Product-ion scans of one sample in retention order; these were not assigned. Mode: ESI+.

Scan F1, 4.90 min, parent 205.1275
205.1297:100; 187.1147:31; 178.1135:16; 158.9765:14; 109.0641:14; 145.0132:12; 192.9697:12; 142.9516:10;
181.9871:10; 133.0156:9; 187.0295:9; 188.0702:9; 188.1252:8; 197.0132:7

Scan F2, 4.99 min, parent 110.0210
87.0058:100; 77.9999:27; 98.0147:19; 96.0094:17; 88.0002:11; 98.8840:9; 99.0133:9

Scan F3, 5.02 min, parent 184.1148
161.1019:100; 156.1401:59; 184.1168:42; 77.0064:30; 121.0306:23; 159.9703:23; 113.9649:20; 160.0600:17;
152.0563:16; 144.0885:13; 98.9667:13; 81.0736:12; 141.9595:12; 93.0391:12

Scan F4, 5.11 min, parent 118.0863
118.0871:100; 98.9758:7

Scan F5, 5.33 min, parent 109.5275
87.0043:100; 96.0127:33; 98.0140:14; 79.0200:11; 90.9477:11; 99.9473:8

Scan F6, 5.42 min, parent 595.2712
554.2460:100; 555.2513:24; 536.2367:24; 572.2565:19; 537.2396:9; 556.2368:8; 518.2235:8; 593.3341:6;
573.2543:5; 344.1698:4; 500.2212:3; 557.2511:3; 482.1979:3; 500.1870:3

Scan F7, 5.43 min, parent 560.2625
560.2634:100; 558.2380:11; 300.2795:7; 557.2641:6; 126.0241:4; 540.2123:4; 480.2751:3; 481.2779:3;
498.2903:3; 300.7779:3; 462.2682:3; 161.1348:2; 501.2527:2; 526.2261:2

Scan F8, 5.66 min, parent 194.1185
194.1208:100; 162.0069:17; 135.0428:17; 110.9782:16; 156.9734:16; 136.0322:15; 184.0176:15; 164.0643:14;
139.0527:14; 166.0206:14; 117.0706:13; 128.9843:13; 176.1227:12; 133.0826:11

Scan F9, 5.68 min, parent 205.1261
205.1273:100; 187.1168:40; 135.0107:15; 163.1086:15; 165.0076:15; 183.0256:12; 116.9413:10; 121.0962:10;
161.0464:9; 102.9703:9; 162.0526:8; 180.9961:8; 192.0831:8; 144.9912:7

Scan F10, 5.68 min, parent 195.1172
195.1159:100; 135.0454:40; 136.0488:22; 137.9883:21; 107.0476:20; 125.0335:20; 89.0538:18; 139.0529:18;
157.0144:18; 159.0165:16; 145.0670:16; 177.0499:15; 127.9346:15; 193.0228:15

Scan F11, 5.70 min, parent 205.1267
205.1274:100; 187.1087:23; 145.1082:14; 186.0224:12; 143.0924:11; 127.0958:10; 163.0039:10; 178.0212:10;
178.1187:9; 194.0728:9; 128.9877:9; 146.9940:9; 148.9902:9; 176.0484:9

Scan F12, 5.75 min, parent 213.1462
213.1481:100; 195.1209:15; 82.0796:14; 152.0410:13; 167.0669:13; 167.9489:11; 193.8661:11; 188.0737:10;
170.9613:9; 186.0822:9; 161.0262:9; 182.0818:9; 74.9354:8; 121.0061:8

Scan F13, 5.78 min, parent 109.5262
77.9994:100; 96.0110:99; 87.0043:62; 77.0206:33; 79.0156:29; 98.9999:27; 100.0348:26; 99.9533:23;
90.9458:17

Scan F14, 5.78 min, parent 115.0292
90.9459:100; 102.9525:67; 100.9426:30

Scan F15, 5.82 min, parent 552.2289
552.2329:100; 527.0004:11; 534.2177:11; 115.9596:6; 377.2842:6; 328.3551:5; 433.9386:5; 534.1599:5;
346.9961:5; 516.1795:5; 536.2276:5; 313.1646:5; 331.9752:5; 465.0405:4

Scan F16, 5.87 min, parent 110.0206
87.0027:100; 96.0114:69; 99.0136:49; 98.0177:46; 86.0073:25; 104.0137:25; 79.0021:22; 100.0144:18;
98.9866:16; 78.0001:13

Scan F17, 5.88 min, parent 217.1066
217.1049:100; 158.9981:20; 174.9555:19; 151.9419:16; 98.9758:16; 155.9771:16; 158.0149:15; 140.0294:14;
95.0160:13; 130.9731:13; 209.9717:12; 131.9874:10; 138.0663:10; 177.0587:10

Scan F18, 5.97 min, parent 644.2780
554.2457:100; 555.2412:23; 536.2347:20; 556.2598:13; 500.2155:9; 572.2644:9; 518.2256:8; 537.2377:5;
565.6546:4; 613.2050:4; 338.9564:4; 395.6903:4; 282.8309:4; 641.6317:4

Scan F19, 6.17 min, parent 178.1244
178.1242:100; 119.0466:15; 98.1025:9; 145.0657:7; 149.0582:6; 97.9920:6; 130.9985:5; 159.0097:5;
164.9862:4

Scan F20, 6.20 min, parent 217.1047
217.1068:100; 133.9286:18; 175.9879:13; 152.9855:10; 115.9551:10; 132.9530:10; 170.9808:9; 201.0204:9;
98.9743:9; 156.0061:9; 172.9349:9; 191.9877:9; 194.9839:9; 200.9811:8

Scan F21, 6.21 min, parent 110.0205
87.0047:100; 99.0132:93; 86.0075:39; 96.0113:35; 88.0057:33; 104.0170:33; 98.0168:30

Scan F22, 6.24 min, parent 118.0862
118.0869:100; 98.9777:14

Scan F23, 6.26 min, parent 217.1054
217.1052:100; 165.1079:17; 213.9922:12; 174.9881:12; 175.0123:12; 140.0039:11; 184.0084:10; 213.0394:10;
156.9834:9; 211.0225:9; 151.9399:8; 134.8846:8; 178.9132:8; 158.0984:7

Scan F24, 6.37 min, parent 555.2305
555.2294:100; 519.2120:22; 537.2189:18; 540.2644:17; 413.2744:15; 553.2961:15; 502.2039:14; 411.0264:13;
179.0141:12; 161.1313:11; 320.6520:10; 184.0722:10; 374.1396:10; 466.6618:10

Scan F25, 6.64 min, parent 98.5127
98.5119:100; 87.0038:23; 78.5226:12; 85.5221:11; 87.5054:11

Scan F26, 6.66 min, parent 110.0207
87.0047:100; 99.0139:37; 97.0293:31; 77.0019:24; 86.0013:21; 96.0125:18; 78.9987:17; 77.9985:11

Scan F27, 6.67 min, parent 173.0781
173.0809:100; 150.0130:25; 155.9742:19; 131.9281:17; 132.0059:10; 117.0721:10; 85.9444:9; 116.0050:8;
125.9671:8; 149.9430:7; 154.9629:5

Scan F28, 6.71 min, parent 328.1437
328.1413:100; 268.1222:52; 298.1363:26; 238.1143:14; 299.1352:14; 112.9916:6; 245.1636:6; 275.1296:6;
263.1507:5; 208.1071:5; 284.1189:5; 154.0543:5; 276.1374:5; 127.0118:5

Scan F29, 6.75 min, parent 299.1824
299.1817:100; 241.2469:10; 148.0566:9; 278.9662:8; 254.9999:8; 257.2563:8; 221.1882:8; 202.9898:7;
281.2630:7; 194.0179:7; 109.0673:7; 274.9992:7; 177.0204:7; 222.0594:6

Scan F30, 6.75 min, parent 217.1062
217.1064:100; 212.9931:15; 140.0002:13; 192.0167:13; 77.0065:10; 134.9603:10; 127.0518:9; 140.9917:9;
194.9870:9; 192.9829:9; 193.0180:8; 181.9816:8; 153.9347:7; 175.9911:7

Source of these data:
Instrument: maXis
This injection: run type: pooled QC
Data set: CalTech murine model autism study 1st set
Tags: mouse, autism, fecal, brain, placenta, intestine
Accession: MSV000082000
